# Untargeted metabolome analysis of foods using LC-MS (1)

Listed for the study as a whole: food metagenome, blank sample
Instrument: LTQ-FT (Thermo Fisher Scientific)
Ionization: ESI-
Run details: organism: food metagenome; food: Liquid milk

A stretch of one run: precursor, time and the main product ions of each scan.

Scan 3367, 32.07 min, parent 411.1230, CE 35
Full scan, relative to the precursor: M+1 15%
<pre>
117.8734 -- 0.98
143.9758 -- 1.00
159.9794 -- 0.29
277.2258 -- 0.07
295.2750 -- 0.08
305.1763 -- 0.13
315.1342 -- 0.06
319.1783 -- 0.03
326.9684 -- 0.03
364.8499 -- 0.35
391.1533 -- 0.05
392.8702 -- 0.37
394.0352 -- 0.02
401.8328 -- 0.03
</pre>

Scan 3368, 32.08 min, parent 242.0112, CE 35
<pre>
79.8700 -- 0.15
80.9275 -- 0.06
160.0271 -- 0.22
161.9899 -- 1.00
178.0024 -- 0.04
197.8228 -- 0.02
</pre>

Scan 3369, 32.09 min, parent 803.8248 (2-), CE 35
<pre>
646.4719 -- 0.06
710.9010 -- 0.07
713.9445 -- 0.09
731.3589 -- 0.07
733.3068 -- 0.07
736.5063 -- 0.15
745.9541 -- 0.61
746.5549 -- 0.31
754.8483 -- 1.00
755.5124 -- 0.33
763.2263 -- 0.07
773.0003 -- 0.21
778.9839 -- 0.04
782.0734 -- 0.08
785.9897 -- 0.07
795.0931 -- 0.06
902.3903 -- 0.04
1510.9681 -- 0.05
</pre>

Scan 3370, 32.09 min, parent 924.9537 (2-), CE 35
<pre>
679.9001 -- 0.21
689.6782 -- 0.24
697.3495 -- 0.38
746.4984 -- 0.23
778.1714 -- 0.28
794.7974 -- 0.67
803.6166 -- 0.58
808.3781 -- 0.22
847.7188 -- 0.26
852.9162 -- 0.46
867.5261 -- 1.00
868.2045 -- 0.74
907.1928 -- 0.93
915.9477 -- 0.24
1134.1191 -- 0.45
1201.5038 -- 0.32
1589.8447 -- 0.47
1590.9437 -- 0.68
</pre>

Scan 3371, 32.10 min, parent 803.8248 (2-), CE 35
<pre>
724.7557 -- 0.06
733.0059 -- 0.14
733.8006 -- 0.08
746.0594 -- 0.81
755.0881 -- 1.00
755.8998 -- 0.08
763.0544 -- 0.05
768.6685 -- 0.05
773.4550 -- 0.10
782.3458 -- 0.07
785.6957 -- 0.07
794.9653 -- 0.06
795.6865 -- 0.06
903.6140 -- 0.05
934.5991 -- 0.09
1067.7051 -- 0.05
1492.5953 -- 0.06
1510.5873 -- 0.06
</pre>

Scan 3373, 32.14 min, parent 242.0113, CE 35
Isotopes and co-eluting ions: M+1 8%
<pre>
79.8782 -- 0.10
160.0045 -- 0.23
162.0566 -- 1.00
178.0025 -- 0.03
</pre>

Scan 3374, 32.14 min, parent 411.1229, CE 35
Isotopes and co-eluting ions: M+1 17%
<pre>
117.9156 -- 0.66
118.9868 -- 0.58
144.0351 -- 0.93
145.0279 -- 0.48
245.1057 -- 0.14
292.0563 -- 0.41
318.0801 -- 0.17
340.2762 -- 0.33
344.1048 -- 0.19
345.0757 -- 0.39
353.1075 -- 0.28
366.0363 -- 1.00
376.1795 -- 0.87
381.1789 -- 0.42
394.1332 -- 0.50
</pre>

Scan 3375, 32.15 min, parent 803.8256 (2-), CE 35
<pre>
723.8729 -- 0.30
733.0363 -- 0.85
745.9722 -- 0.57
754.8897 -- 1.00
755.9496 -- 0.14
757.9317 -- 0.09
760.4752 -- 0.19
763.2952 -- 0.21
772.5552 -- 0.30
786.0452 -- 0.20
786.7311 -- 0.14
794.9378 -- 0.10
902.3801 -- 0.13
1165.5404 -- 0.07
1311.5087 -- 0.07
1354.4755 -- 0.10
1511.3921 -- 0.19
1529.0050 -- 0.09
</pre>

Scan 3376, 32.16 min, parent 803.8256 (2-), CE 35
<pre>
607.9623 -- 0.08
710.7397 -- 0.08
724.0982 -- 0.14
732.8799 -- 0.23
733.5731 -- 0.07
746.1232 -- 0.61
754.8992 -- 1.00
755.6461 -- 0.32
757.1705 -- 0.06
772.1858 -- 0.17
773.2385 -- 0.10
782.0320 -- 0.16
785.9795 -- 0.11
902.4937 -- 0.10
1402.3622 -- 0.09
1510.7419 -- 0.07
1511.6270 -- 0.09
1528.8585 -- 0.09
</pre>

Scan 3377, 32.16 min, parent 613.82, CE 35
<pre>
355.0930 -- 0.18
494.3363 -- 0.28
508.9224 -- 0.15
515.0966 -- 0.49
568.3559 -- 0.52
570.6967 -- 1.00
577.0897 -- 0.43
591.9083 -- 0.54
595.8810 -- 0.27
596.8566 -- 0.45
</pre>

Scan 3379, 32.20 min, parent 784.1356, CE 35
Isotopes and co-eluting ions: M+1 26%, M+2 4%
<pre>
346.0641 -- 0.39
437.1133 -- 1.00
517.2488 -- 0.06
641.9617 -- 0.02
</pre>

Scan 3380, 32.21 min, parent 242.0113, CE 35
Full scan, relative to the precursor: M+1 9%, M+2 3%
<pre>
160.0669 -- 0.23
162.0703 -- 1.00
178.0343 -- 0.04
</pre>

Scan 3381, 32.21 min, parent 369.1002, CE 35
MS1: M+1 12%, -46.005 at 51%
<pre>
323.2180 -- 1.00
</pre>

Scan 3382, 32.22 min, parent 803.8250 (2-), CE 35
<pre>
672.5753 -- 0.04
711.7134 -- 0.08
723.1857 -- 0.04
723.8281 -- 0.07
732.7969 -- 0.14
735.1173 -- 0.07
741.8881 -- 0.04
745.8763 -- 0.43
746.4955 -- 0.24
747.4636 -- 0.06
755.1751 -- 1.00
760.6259 -- 0.11
763.0932 -- 0.04
772.8445 -- 0.09
781.9306 -- 0.03
1049.6860 -- 0.03
1484.9740 -- 0.04
1510.7333 -- 0.05
</pre>

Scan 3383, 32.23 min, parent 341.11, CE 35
<pre>
179.2106 -- 0.27
212.9892 -- 0.05
245.2803 -- 0.11
253.1088 -- 0.13
256.7560 -- 0.31
259.0721 -- 0.08
281.1191 -- 0.54
296.8639 -- 1.00
302.9057 -- 0.12
305.0742 -- 0.24
305.7025 -- 0.43
321.1482 -- 0.46
323.1011 -- 0.65
325.9810 -- 0.08
327.0777 -- 0.07
</pre>

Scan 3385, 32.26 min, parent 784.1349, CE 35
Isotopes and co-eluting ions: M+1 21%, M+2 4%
<pre>
346.1756 -- 0.54
408.0170 -- 0.03
437.1682 -- 1.00
517.3584 -- 0.03
553.9201 -- 0.02
607.5635 -- 0.04
693.9152 -- 0.02
739.5106 -- 0.04
759.4028 -- 0.03
766.0051 -- 0.05
</pre>

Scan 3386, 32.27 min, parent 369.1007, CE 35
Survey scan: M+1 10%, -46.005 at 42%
<pre>
323.1890 -- 1.00
351.0901 -- 0.03
</pre>

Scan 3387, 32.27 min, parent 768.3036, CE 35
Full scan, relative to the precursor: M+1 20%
<pre>
371.3975 -- 0.03
409.3916 -- 0.02
444.2687 -- 0.02
531.6126 -- 0.07
608.2853 -- 0.12
618.5446 -- 0.07
626.3517 -- 0.98
626.9650 -- 0.02
652.6369 -- 0.03
670.3757 -- 1.00
705.0040 -- 0.04
706.6603 -- 0.04
724.4388 -- 0.11
</pre>

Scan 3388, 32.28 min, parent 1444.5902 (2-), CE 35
<pre>
1103.4734 -- 0.15
1236.2095 -- 0.10
1323.9569 -- 0.14
1356.3551 -- 0.09
1364.6163 -- 0.09
1373.7198 -- 0.29
1374.5537 -- 0.15
1378.0208 -- 0.13
1380.4814 -- 0.11
1386.6880 -- 0.41
1395.7410 -- 1.00
1407.4976 -- 0.11
1413.7886 -- 0.19
1416.7123 -- 0.13
1422.5454 -- 0.82
1426.9860 -- 0.24
1562.9080 -- 0.11
1968.8728 -- 0.16
</pre>

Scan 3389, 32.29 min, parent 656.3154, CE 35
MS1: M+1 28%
<pre>
278.2845 -- 0.02
436.4344 -- 0.21
454.2933 -- 0.14
521.4183 -- 0.05
533.2582 -- 0.06
551.3757 -- 0.85
568.8868 -- 0.06
569.5038 -- 0.20
577.5481 -- 0.06
587.3618 -- 0.04
591.0300 -- 0.09
612.6053 -- 0.02
620.8726 -- 0.06
621.4736 -- 0.11
626.4811 -- 0.12
638.4642 -- 1.00
639.4387 -- 0.54
</pre>

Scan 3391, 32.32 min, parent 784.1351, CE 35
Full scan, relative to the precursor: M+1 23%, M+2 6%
<pre>
346.0699 -- 0.36
437.1514 -- 1.00
517.1061 -- 0.05
553.7377 -- 0.02
738.0171 -- 0.02
765.4219 -- 0.03
</pre>

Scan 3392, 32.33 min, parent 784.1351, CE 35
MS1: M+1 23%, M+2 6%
<pre>
346.1680 -- 0.49
347.2347 -- 0.10
437.1519 -- 1.00
438.1637 -- 0.40
518.1253 -- 0.03
542.4456 -- 0.03
554.5460 -- 0.06
594.5726 -- 0.02
651.3282 -- 0.04
669.6779 -- 0.02
686.5490 -- 0.03
692.9792 -- 0.07
723.7606 -- 0.02
727.3903 -- 0.03
739.5652 -- 0.03
757.3409 -- 0.03
766.7600 -- 0.09
769.4522 -- 0.03
</pre>

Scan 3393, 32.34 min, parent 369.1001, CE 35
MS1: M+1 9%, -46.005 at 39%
<pre>
323.1743 -- 1.00
</pre>

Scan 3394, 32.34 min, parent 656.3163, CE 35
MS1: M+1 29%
<pre>
436.4919 -- 0.10
454.4384 -- 0.18
533.4003 -- 0.28
551.5722 -- 1.00
569.3089 -- 0.46
577.4740 -- 0.15
583.5191 -- 0.11
585.4348 -- 0.15
590.3716 -- 0.09
594.7700 -- 0.21
608.4062 -- 0.11
610.0225 -- 0.25
619.8669 -- 0.11
621.4534 -- 0.21
626.3842 -- 0.10
633.9083 -- 0.10
638.3869 -- 0.48
639.5179 -- 0.79
</pre>

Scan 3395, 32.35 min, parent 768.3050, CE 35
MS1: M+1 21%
<pre>
307.3406 -- 0.02
551.4275 -- 0.04
620.5728 -- 0.09
626.3013 -- 0.60
652.6403 -- 0.03
670.4435 -- 1.00
695.0010 -- 0.02
725.0255 -- 0.05
726.5347 -- 0.03
750.3215 -- 0.08
</pre>

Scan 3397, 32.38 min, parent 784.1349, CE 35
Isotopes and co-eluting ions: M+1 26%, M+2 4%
<pre>
256.0394 -- 0.02
346.1599 -- 0.38
347.2033 -- 0.48
351.4359 -- 0.04
369.4061 -- 0.09
430.1609 -- 0.04
437.1610 -- 1.00
438.2733 -- 0.62
504.9997 -- 0.02
517.2549 -- 0.03
518.2119 -- 0.03
544.1580 -- 0.03
720.6824 -- 0.02
739.1509 -- 0.08
740.4831 -- 0.03
748.8623 -- 0.02
766.7886 -- 0.04
768.4905 -- 0.05
</pre>

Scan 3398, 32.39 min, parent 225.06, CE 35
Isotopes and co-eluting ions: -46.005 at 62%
<pre>
148.9275 -- 0.02
160.9129 -- 0.03
179.0337 -- 1.00
181.1028 -- 0.05
184.8599 -- 0.02
186.9547 -- 0.03
195.0844 -- 0.08
205.1287 -- 0.06
207.1102 -- 0.19
209.0316 -- 0.02
</pre>

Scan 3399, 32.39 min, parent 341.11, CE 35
<pre>
179.2264 -- 0.10
201.0803 -- 0.04
249.1831 -- 0.12
251.3064 -- 0.05
259.1441 -- 0.07
279.3254 -- 0.13
283.6887 -- 0.02
294.9642 -- 1.00
297.2447 -- 0.42
305.3483 -- 0.05
313.3313 -- 0.07
323.0206 -- 0.28
323.6556 -- 0.03
325.9707 -- 0.04
</pre>

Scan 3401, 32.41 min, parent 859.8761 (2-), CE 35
<pre>
719.5616 -- 0.04
779.9151 -- 0.04
780.6063 -- 0.09
788.9935 -- 0.38
789.7426 -- 0.14
801.9347 -- 0.29
802.6725 -- 0.22
810.9970 -- 1.00
811.6912 -- 0.59
814.6941 -- 0.05
820.4266 -- 0.03
829.0534 -- 0.20
830.1147 -- 0.04
838.1318 -- 0.15
842.4572 -- 0.07
902.7891 -- 0.06
986.6360 -- 0.03
1624.4745 -- 0.03
</pre>

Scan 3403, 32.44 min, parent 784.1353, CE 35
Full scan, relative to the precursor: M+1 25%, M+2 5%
<pre>
288.7197 -- 0.04
346.2282 -- 0.55
347.0280 -- 0.32
408.3693 -- 0.05
409.2432 -- 0.05
437.1146 -- 0.90
438.1469 -- 1.00
517.1481 -- 0.04
638.5269 -- 0.07
655.1527 -- 0.07
669.5506 -- 0.06
670.3844 -- 0.05
741.4656 -- 0.02
761.8162 -- 0.06
766.7478 -- 0.19
767.5770 -- 0.06
</pre>

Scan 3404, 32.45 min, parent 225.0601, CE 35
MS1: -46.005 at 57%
<pre>
178.9431 -- 1.00
195.0380 -- 0.07
207.0909 -- 0.29
216.0020 -- 0.04
</pre>

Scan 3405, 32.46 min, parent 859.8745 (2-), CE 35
<pre>
675.4128 -- 0.04
701.3807 -- 0.02
719.4018 -- 0.07
761.2840 -- 0.02
779.9384 -- 0.22
780.6221 -- 0.04
789.1115 -- 0.54
801.8491 -- 0.17
802.4572 -- 0.26
810.9464 -- 1.00
811.5567 -- 0.20
828.9776 -- 0.20
838.0315 -- 0.21
902.6550 -- 0.06
1560.6937 -- 0.04
1622.9745 -- 0.05
1623.9924 -- 0.02
1640.6630 -- 0.08
</pre>

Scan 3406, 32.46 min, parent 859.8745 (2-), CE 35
<pre>
719.4283 -- 0.10
779.8601 -- 0.04
789.0266 -- 0.37
789.7350 -- 0.19
802.2275 -- 0.46
803.2177 -- 0.09
811.2033 -- 1.00
812.0394 -- 0.08
814.4371 -- 0.04
829.1774 -- 0.22
830.2061 -- 0.04
838.1468 -- 0.21
842.4763 -- 0.11
851.5399 -- 0.07
902.5196 -- 0.06
1597.7692 -- 0.05
1622.8314 -- 0.04
1640.6238 -- 0.07
</pre>

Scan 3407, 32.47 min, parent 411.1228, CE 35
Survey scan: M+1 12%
<pre>
117.9304 -- 0.70
144.0392 -- 1.00
144.9604 -- 0.12
245.1155 -- 0.12
266.1948 -- 0.16
287.0439 -- 0.09
322.9595 -- 0.13
326.6794 -- 0.09
329.1691 -- 0.14
337.0863 -- 0.17
337.9902 -- 0.05
365.1092 -- 0.40
367.0247 -- 0.37
375.7657 -- 0.04
381.3052 -- 0.24
382.9358 -- 0.07
390.7287 -- 0.06
392.9388 -- 0.31
</pre>

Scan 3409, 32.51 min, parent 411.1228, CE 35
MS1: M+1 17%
<pre>
117.9753 -- 0.45
143.9866 -- 1.00
160.0679 -- 0.12
255.2334 -- 0.07
279.3228 -- 0.03
289.0053 -- 0.03
291.9109 -- 0.03
364.9443 -- 0.14
367.0633 -- 0.09
392.9644 -- 0.11
</pre>

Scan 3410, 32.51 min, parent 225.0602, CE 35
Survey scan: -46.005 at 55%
<pre>
114.8650 -- 0.02
142.9583 -- 0.02
163.0373 -- 0.06
179.0219 -- 1.00
181.0520 -- 0.07
207.1539 -- 0.33
</pre>

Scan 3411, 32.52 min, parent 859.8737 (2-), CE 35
<pre>
738.1497 -- 0.05
747.0523 -- 0.04
757.9259 -- 0.11
767.1220 -- 0.06
779.9166 -- 0.05
789.0289 -- 0.31
799.4379 -- 0.06
801.9074 -- 0.41
802.5608 -- 0.11
811.0270 -- 1.00
829.1812 -- 0.19
829.9011 -- 0.06
830.6354 -- 0.04
837.9802 -- 0.16
841.8866 -- 0.09
1239.9108 -- 0.05
1622.6637 -- 0.05
1641.1146 -- 0.04
</pre>

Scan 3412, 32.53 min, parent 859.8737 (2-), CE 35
<pre>
731.3353 -- 0.02
780.2122 -- 0.16
789.3004 -- 0.35
802.2249 -- 0.33
803.3235 -- 0.04
811.1529 -- 1.00
811.9137 -- 0.13
816.3091 -- 0.05
820.6724 -- 0.03
828.2816 -- 0.05
829.3510 -- 0.18
830.4866 -- 0.05
838.1124 -- 0.15
842.7588 -- 0.03
845.8131 -- 0.07
902.3039 -- 0.04
1605.9392 -- 0.03
1640.8251 -- 0.11
</pre>

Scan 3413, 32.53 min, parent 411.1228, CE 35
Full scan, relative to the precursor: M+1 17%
<pre>
117.9692 -- 0.68
129.8963 -- 0.14
144.0334 -- 1.00
144.8298 -- 0.46
160.1494 -- 0.25
161.1895 -- 0.08
240.9187 -- 0.11
320.1633 -- 0.06
344.2328 -- 0.10
366.1507 -- 0.14
368.7088 -- 0.10
373.9748 -- 0.07
381.3171 -- 0.65
382.0905 -- 0.06
384.0415 -- 0.16
393.7507 -- 0.37
395.3356 -- 0.12
402.0164 -- 0.12
</pre>

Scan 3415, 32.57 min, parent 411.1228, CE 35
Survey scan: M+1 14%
<pre>
117.9913 -- 0.51
143.9241 -- 1.00
160.0119 -- 0.10
296.9835 -- 0.03
323.2332 -- 0.02
364.7965 -- 0.06
365.4049 -- 0.02
366.9430 -- 0.04
367.9715 -- 0.04
381.0448 -- 0.04
393.0393 -- 0.03
</pre>

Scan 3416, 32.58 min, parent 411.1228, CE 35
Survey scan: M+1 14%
<pre>
117.9446 -- 0.77
118.8824 -- 0.26
143.8354 -- 1.00
144.9004 -- 0.69
155.0868 -- 0.08
159.8708 -- 0.13
211.0172 -- 0.19
296.0383 -- 0.19
308.0728 -- 0.20
344.2354 -- 0.10
352.1476 -- 0.13
355.3325 -- 0.07
366.1099 -- 0.32
368.1383 -- 0.09
381.3908 -- 0.13
382.3376 -- 0.06
384.9502 -- 0.05
402.9844 -- 0.29
</pre>

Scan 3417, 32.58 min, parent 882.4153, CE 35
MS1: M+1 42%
<pre>
466.2950 -- 0.10
597.5239 -- 0.03
708.3748 -- 0.17
785.3943 -- 0.05
822.3229 -- 0.03
840.4196 -- 0.08
847.3038 -- 0.06
848.7576 -- 0.03
860.1453 -- 0.06
864.4849 -- 0.18
865.4914 -- 1.00
</pre>

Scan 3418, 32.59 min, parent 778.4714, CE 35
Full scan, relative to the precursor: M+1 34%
<pre>
255.9675 -- 0.14
292.1001 -- 0.17
308.3813 -- 0.33
370.3536 -- 0.11
496.2415 -- 0.09
505.5577 -- 0.10
522.5130 -- 0.13
549.4324 -- 0.18
566.5446 -- 1.00
588.7669 -- 0.09
589.6119 -- 0.09
604.4235 -- 0.14
632.4734 -- 0.65
654.8959 -- 0.09
661.8644 -- 0.12
663.3168 -- 0.14
755.7309 -- 0.09
761.7474 -- 0.18
</pre>

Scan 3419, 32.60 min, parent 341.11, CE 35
<pre>
200.1215 -- 0.15
209.0018 -- 0.11
211.0896 -- 0.08
219.0504 -- 0.10
220.9233 -- 0.10
224.9886 -- 0.13
238.8630 -- 0.20
248.7880 -- 0.06
261.1627 -- 0.20
272.8175 -- 0.06
285.0728 -- 0.06
294.9405 -- 1.00
297.1033 -- 0.81
306.1477 -- 0.17
312.8000 -- 0.18
321.1227 -- 0.07
323.2136 -- 0.38
324.3331 -- 0.17
</pre>

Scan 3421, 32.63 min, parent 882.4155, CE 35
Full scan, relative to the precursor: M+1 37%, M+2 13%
<pre>
466.2640 -- 0.08
611.3686 -- 0.05
624.7561 -- 0.03
708.4838 -- 0.25
726.7988 -- 0.02
767.5670 -- 0.05
768.4664 -- 0.02
785.6652 -- 0.03
822.6274 -- 0.02
833.0465 -- 0.03
835.7513 -- 0.02
840.4704 -- 0.17
847.1884 -- 0.06
864.3577 -- 0.14
865.4146 -- 1.00
</pre>

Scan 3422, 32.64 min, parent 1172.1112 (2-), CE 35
<pre>
793.5397 -- 0.17
810.5576 -- 0.46
904.9016 -- 0.12
1037.4600 -- 0.15
1058.4467 -- 0.35
1085.9001 -- 0.14
1094.3887 -- 0.17
1097.9574 -- 0.19
1098.6392 -- 0.27
1106.8601 -- 1.00
1151.3926 -- 0.44
1154.8234 -- 0.43
1155.6439 -- 0.12
1515.9325 -- 0.31
1516.9247 -- 0.17
1875.0134 -- 0.20
1971.1493 -- 0.52
1972.0651 -- 0.28
</pre>

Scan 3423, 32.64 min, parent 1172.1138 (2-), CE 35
<pre>
791.2025 -- 0.09
794.9185 -- 0.19
810.6296 -- 0.12
848.5344 -- 0.36
904.9285 -- 0.10
937.3110 -- 0.15
992.7197 -- 0.10
1037.0430 -- 0.11
1046.0012 -- 0.18
1098.1836 -- 0.58
1107.1288 -- 1.00
1143.2230 -- 0.31
1155.3932 -- 0.64
1875.1467 -- 0.14
1955.0702 -- 0.10
1971.4176 -- 0.19
1973.0463 -- 0.12
1992.8733 -- 0.42
</pre>

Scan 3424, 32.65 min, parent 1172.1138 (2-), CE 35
<pre>
810.4783 -- 0.29
913.0175 -- 0.22
936.6099 -- 0.14
985.0276 -- 0.17
993.5667 -- 0.10
1045.9670 -- 0.18
1049.8806 -- 0.16
1058.2194 -- 0.45
1098.1160 -- 0.52
1106.7241 -- 1.00
1142.7174 -- 0.17
1151.2100 -- 0.14
1154.9607 -- 0.84
1334.4889 -- 0.10
1515.9369 -- 0.26
1827.0530 -- 0.09
1873.8230 -- 0.17
1970.9900 -- 0.31
</pre>

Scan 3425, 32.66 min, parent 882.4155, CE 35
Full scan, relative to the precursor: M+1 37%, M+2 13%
<pre>
397.3615 -- 0.04
466.2132 -- 0.06
467.3226 -- 0.03
708.3629 -- 0.25
709.4257 -- 0.07
726.4451 -- 0.03
769.3560 -- 0.04
785.4799 -- 0.11
786.9366 -- 0.02
840.5999 -- 0.16
841.6015 -- 0.02
847.1924 -- 0.07
848.0370 -- 0.05
848.7172 -- 0.04
864.6088 -- 0.16
865.4739 -- 1.00
866.5516 -- 0.55
</pre>

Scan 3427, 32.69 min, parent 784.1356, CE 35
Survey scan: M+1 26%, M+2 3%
<pre>
346.1084 -- 0.40
437.2001 -- 1.00
765.4106 -- 0.03
</pre>

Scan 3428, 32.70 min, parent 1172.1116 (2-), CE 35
<pre>
810.4881 -- 0.27
811.4927 -- 0.16
913.3846 -- 0.28
985.2893 -- 0.19
1058.4752 -- 0.82
1086.1631 -- 0.17
1098.0515 -- 0.33
1098.8079 -- 0.20
1106.5645 -- 1.00
1107.2184 -- 0.70
1143.2292 -- 0.20
1151.4194 -- 0.47
1155.2028 -- 0.85
1515.7308 -- 0.42
1517.1200 -- 0.16
1873.8508 -- 0.18
1970.9923 -- 0.52
1972.1198 -- 0.45
</pre>

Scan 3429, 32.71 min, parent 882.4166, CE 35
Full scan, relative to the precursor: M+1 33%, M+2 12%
<pre>
397.2618 -- 0.04
466.2512 -- 0.08
510.1777 -- 0.02
708.4910 -- 0.25
726.5275 -- 0.04
767.4852 -- 0.03
785.5599 -- 0.07
822.3243 -- 0.03
840.6066 -- 0.20
847.4022 -- 0.15
864.3666 -- 0.14
865.4907 -- 1.00
866.0976 -- 0.02
</pre>

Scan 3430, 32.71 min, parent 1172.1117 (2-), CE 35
<pre>
744.7526 -- 0.11
810.4175 -- 0.35
913.2228 -- 0.22
936.6947 -- 0.16
985.2090 -- 0.13
1045.6326 -- 0.24
1058.2175 -- 0.37
1085.8699 -- 0.12
1097.9542 -- 0.17
1106.6414 -- 1.00
1142.0100 -- 0.18
1151.2032 -- 0.35
1154.5586 -- 0.40
1155.3267 -- 0.38
1515.8583 -- 0.28
1969.6257 -- 0.12
1971.0554 -- 0.52
1972.1204 -- 0.13
</pre>

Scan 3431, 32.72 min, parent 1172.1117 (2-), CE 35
<pre>
810.4481 -- 0.35
913.5267 -- 0.29
985.3677 -- 0.19
1045.5739 -- 0.21
1058.4767 -- 0.79
1059.2522 -- 0.20
1094.6997 -- 0.20
1098.3909 -- 0.50
1106.9374 -- 1.00
1107.6772 -- 0.48
1151.5334 -- 0.25
1155.2087 -- 0.91
1156.3118 -- 0.19
1515.7928 -- 0.28
1516.7762 -- 0.37
1970.8817 -- 0.18
1971.9993 -- 0.54
1973.0946 -- 0.22
</pre>

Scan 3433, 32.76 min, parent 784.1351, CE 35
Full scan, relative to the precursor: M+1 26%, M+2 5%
<pre>
346.1227 -- 0.45
437.2084 -- 1.00
517.0553 -- 0.02
</pre>

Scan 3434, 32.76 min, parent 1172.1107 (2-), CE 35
<pre>
810.4164 -- 0.33
811.4154 -- 0.19
913.4204 -- 0.22
985.3896 -- 0.23
1045.7845 -- 0.25
1058.4338 -- 0.67
1094.5487 -- 0.19
1098.1898 -- 0.36
1106.5701 -- 0.69
1107.1715 -- 0.85
1142.6382 -- 0.21
1151.6504 -- 0.63
1155.0361 -- 1.00
1155.7365 -- 0.39
1515.6952 -- 0.37
1516.9274 -- 0.23
1970.9368 -- 0.62
1971.9777 -- 0.47
</pre>

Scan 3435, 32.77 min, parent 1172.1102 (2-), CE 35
<pre>
793.5070 -- 0.14
810.6023 -- 0.33
904.4086 -- 0.12
1037.0981 -- 0.15
1045.6848 -- 0.14
1058.3933 -- 0.55
1086.0060 -- 0.18
1094.2300 -- 0.21
1097.8894 -- 0.23
1106.6589 -- 1.00
1142.8553 -- 0.28
1151.3490 -- 0.40
1154.9355 -- 0.70
1515.6450 -- 0.45
1874.0822 -- 0.18
1954.0238 -- 0.15
1970.8197 -- 0.41
1971.4344 -- 0.40
</pre>

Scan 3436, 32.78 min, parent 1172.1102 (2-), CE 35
<pre>
810.4411 -- 0.41
913.7932 -- 0.18
985.6136 -- 0.20
1046.1868 -- 0.21
1058.4304 -- 0.47
1098.0083 -- 0.20
1106.8945 -- 1.00
1107.6825 -- 0.31
1142.6404 -- 0.20
1151.1315 -- 0.23
1151.7745 -- 0.18
1155.0923 -- 0.60
1155.8752 -- 0.32
1515.8610 -- 0.24
1516.7339 -- 0.27
1970.9841 -- 0.44
1971.9916 -- 0.34
1973.0750 -- 0.25
</pre>

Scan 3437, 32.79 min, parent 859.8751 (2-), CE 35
<pre>
367.3918 -- 0.05
717.4691 -- 0.10
728.1280 -- 0.04
731.6182 -- 0.05
758.0086 -- 0.05
767.6059 -- 0.05
779.9948 -- 0.09
789.0797 -- 0.23
792.9810 -- 0.09
802.0569 -- 0.61
811.1050 -- 1.00
828.9135 -- 0.11
836.4050 -- 0.08
838.1020 -- 0.13
842.5128 -- 0.05
902.6302 -- 0.09
1623.8383 -- 0.04
1640.7181 -- 0.07
</pre>

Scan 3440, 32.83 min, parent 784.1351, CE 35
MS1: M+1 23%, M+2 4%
<pre>
241.1224 -- 0.03
346.1730 -- 0.54
347.0734 -- 0.09
437.0989 -- 1.00
438.2465 -- 0.62
</pre>

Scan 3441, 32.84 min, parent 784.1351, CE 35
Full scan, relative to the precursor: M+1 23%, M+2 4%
<pre>
243.2688 -- 0.03
328.1057 -- 0.07
346.2933 -- 0.52
347.1247 -- 0.21
348.2193 -- 0.08
377.6539 -- 0.07
437.1342 -- 0.74
438.0963 -- 0.96
439.2625 -- 1.00
517.5153 -- 0.06
698.7260 -- 0.03
712.4205 -- 0.05
736.6712 -- 0.07
741.3588 -- 0.02
755.3958 -- 0.10
767.6680 -- 0.05
768.6574 -- 0.17
</pre>

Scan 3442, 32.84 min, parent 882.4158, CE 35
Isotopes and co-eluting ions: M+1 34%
<pre>
466.2031 -- 0.07
467.4399 -- 0.05
485.4189 -- 0.02
708.4115 -- 0.21
709.3686 -- 0.10
726.2451 -- 0.03
785.5984 -- 0.02
821.8701 -- 0.02
840.1606 -- 0.07
840.8124 -- 0.03
841.6386 -- 0.03
846.8915 -- 0.02
847.5415 -- 0.09
848.4379 -- 0.06
865.3551 -- 1.00
866.5732 -- 0.42
</pre>

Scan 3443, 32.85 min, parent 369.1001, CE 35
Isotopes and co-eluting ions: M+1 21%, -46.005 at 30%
<pre>
323.1245 -- 1.00
350.8605 -- 0.04
</pre>

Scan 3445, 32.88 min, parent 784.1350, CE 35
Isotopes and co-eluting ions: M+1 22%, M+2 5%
<pre>
346.0350 -- 0.40
347.1608 -- 0.14
408.0852 -- 0.03
437.1565 -- 1.00
438.1011 -- 0.67
517.2501 -- 0.02
738.6270 -- 0.04
768.6697 -- 0.02
</pre>

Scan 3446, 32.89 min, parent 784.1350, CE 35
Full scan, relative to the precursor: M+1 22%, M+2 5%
<pre>
346.2391 -- 0.17
347.1601 -- 0.12
348.2473 -- 0.10
369.3732 -- 0.04
437.1043 -- 0.70
438.1961 -- 1.00
439.2277 -- 0.62
565.3795 -- 0.07
611.3806 -- 0.13
612.8489 -- 0.03
726.5516 -- 0.02
739.7173 -- 0.03
743.2507 -- 0.12
750.2087 -- 0.07
755.5173 -- 0.06
767.3967 -- 0.10
768.4143 -- 0.50
769.6182 -- 0.09
</pre>

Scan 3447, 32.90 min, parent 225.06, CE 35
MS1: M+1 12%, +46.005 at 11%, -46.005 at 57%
<pre>
178.9757 -- 1.00
180.9374 -- 0.02
186.9064 -- 0.02
207.0446 -- 0.16
208.9787 -- 0.02
</pre>

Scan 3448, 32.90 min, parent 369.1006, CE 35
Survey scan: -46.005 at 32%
<pre>
263.2221 -- 0.03
323.0804 -- 1.00
351.3033 -- 0.02
</pre>

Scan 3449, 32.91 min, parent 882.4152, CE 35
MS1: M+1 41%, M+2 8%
<pre>
397.3323 -- 0.03
466.3018 -- 0.11
629.2104 -- 0.03
708.4377 -- 0.17
709.4219 -- 0.05
726.3737 -- 0.04
785.4832 -- 0.04
822.4332 -- 0.07
823.7198 -- 0.06
829.7620 -- 0.02
840.5590 -- 0.12
847.4321 -- 0.10
848.5146 -- 0.10
850.4990 -- 0.02
864.6008 -- 0.33
865.4853 -- 1.00
866.5524 -- 0.39
</pre>

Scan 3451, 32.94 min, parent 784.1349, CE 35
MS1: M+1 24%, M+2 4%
<pre>
346.1681 -- 0.51
347.1129 -- 0.08
437.0997 -- 1.00
438.2219 -- 0.43
743.7734 -- 0.02
</pre>

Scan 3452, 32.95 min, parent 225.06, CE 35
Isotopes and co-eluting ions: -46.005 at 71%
<pre>
178.9087 -- 1.00
181.0084 -- 0.02
207.0721 -- 0.14
</pre>

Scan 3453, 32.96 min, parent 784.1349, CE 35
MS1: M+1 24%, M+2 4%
<pre>
346.1348 -- 0.63
347.1632 -- 0.38
348.2454 -- 0.14
408.2298 -- 0.05
426.1374 -- 0.06
437.1956 -- 0.70
438.1167 -- 1.00
439.1730 -- 0.93
519.1622 -- 0.04
526.1038 -- 0.06
543.7427 -- 0.04
611.5113 -- 0.10
737.0100 -- 0.03
743.6486 -- 0.04
755.8448 -- 0.09
764.1030 -- 0.10
768.6855 -- 0.33
769.6251 -- 0.15
</pre>

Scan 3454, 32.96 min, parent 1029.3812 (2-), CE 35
<pre>
790.2565 -- 0.05
817.0280 -- 0.12
825.4683 -- 0.12
834.5083 -- 0.21
898.4961 -- 0.21
907.5410 -- 0.15
941.5077 -- 0.09
947.3931 -- 0.37
948.0804 -- 0.07
956.7023 -- 0.25
962.6405 -- 0.21
963.3242 -- 0.06
971.7263 -- 1.00
980.6046 -- 0.89
989.9070 -- 0.14
1007.9851 -- 0.10
1011.7010 -- 0.66
1330.7611 -- 0.09
</pre>

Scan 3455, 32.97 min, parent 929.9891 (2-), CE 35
<pre>
699.4952 -- 0.03
741.5316 -- 0.04
788.6010 -- 0.04
856.9506 -- 0.03
877.4371 -- 0.03
886.4641 -- 0.05
887.4315 -- 0.03
890.4892 -- 0.03
899.3454 -- 0.31
900.1314 -- 0.09
908.2357 -- 1.00
909.5385 -- 0.10
912.3694 -- 0.14
913.1088 -- 0.10
974.7678 -- 0.03
1141.7058 -- 0.06
1142.7710 -- 0.03
1270.6633 -- 0.05
</pre>

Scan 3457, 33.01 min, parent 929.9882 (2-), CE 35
<pre>
699.6905 -- 0.04
788.6562 -- 0.03
885.8887 -- 0.02
887.2493 -- 0.04
890.1445 -- 0.02
890.9161 -- 0.03
899.4180 -- 0.19
900.2106 -- 0.05
908.2794 -- 1.00
911.8970 -- 0.02
912.8129 -- 0.11
1141.7053 -- 0.07
1270.9666 -- 0.04
1357.7621 -- 0.02
</pre>
